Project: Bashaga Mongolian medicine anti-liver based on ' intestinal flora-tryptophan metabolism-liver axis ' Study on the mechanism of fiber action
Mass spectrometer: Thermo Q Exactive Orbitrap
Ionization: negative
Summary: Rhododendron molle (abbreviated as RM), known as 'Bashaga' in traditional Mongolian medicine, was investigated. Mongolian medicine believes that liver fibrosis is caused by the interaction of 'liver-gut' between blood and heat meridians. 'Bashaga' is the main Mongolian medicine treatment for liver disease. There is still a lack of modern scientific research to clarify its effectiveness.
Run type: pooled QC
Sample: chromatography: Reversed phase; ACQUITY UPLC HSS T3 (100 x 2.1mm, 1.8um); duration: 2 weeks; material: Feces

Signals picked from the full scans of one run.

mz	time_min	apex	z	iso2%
409.1723	5.35	4.0e4	-	-
555.2988	5.35	3.5e4	-	-
181.1589	5.35	3.2e4	-	-
523.3635	5.35	3.1e4	-	-
455.2802	5.35	3.1e4	-	-
363.2181	5.35	3.0e4	-	-
657.4574	5.35	2.9e4	-	-
116.0241	5.35	2.7e4	-	-
485.3108	5.35	2.7e4	-	-
162.8924	5.35	2.6e4	-	-
721.4294	5.38	2.9e5	-	-
106.0397	5.38	2.6e5	-	-
491.3012	5.38	1.4e5	-	-
459.1791	5.38	1.2e5	-	-
597.3261	5.38	1.1e5	-	-
449.2912	5.38	9.1e4	-	-
161.8746	5.38	6.2e4	-	-
139.8716	5.38	6.0e4	-	-
285.2069	5.38	4.9e4	-	-
134.0348	5.38	4.4e4	-	-
163.0615	5.38	4.2e4	-	-
478.3257	5.38	3.8e4	-	-
243.1963	5.38	2.9e4	-	-
506.3569	5.38	2.8e4	-	-
593.3344	5.42	4.5e5	1	-
631.3265	5.42	3.3e5	1	-
486.3183	5.42	2.8e5	1	-
680.3276	5.42	2.0e5	-	-
921.4849	5.42	1.8e5	1	-
469.3288	5.42	1.2e5	-	-
526.3205	5.42	7.7e4	-	-
487.1738	5.42	6.5e4	-	-
502.3259	5.42	5.7e4	-	-
781.5589	5.42	5.0e4	-	-
132.0554	5.42	2.7e4	-	-
695.2746	5.45	3.2e5	-	-
649.2685	5.45	2.7e5	-	-
593.1299	5.45	2.6e5	1	-
497.2941	5.45	9.7e4	-	-
337.8610	5.45	9.4e4	-	-
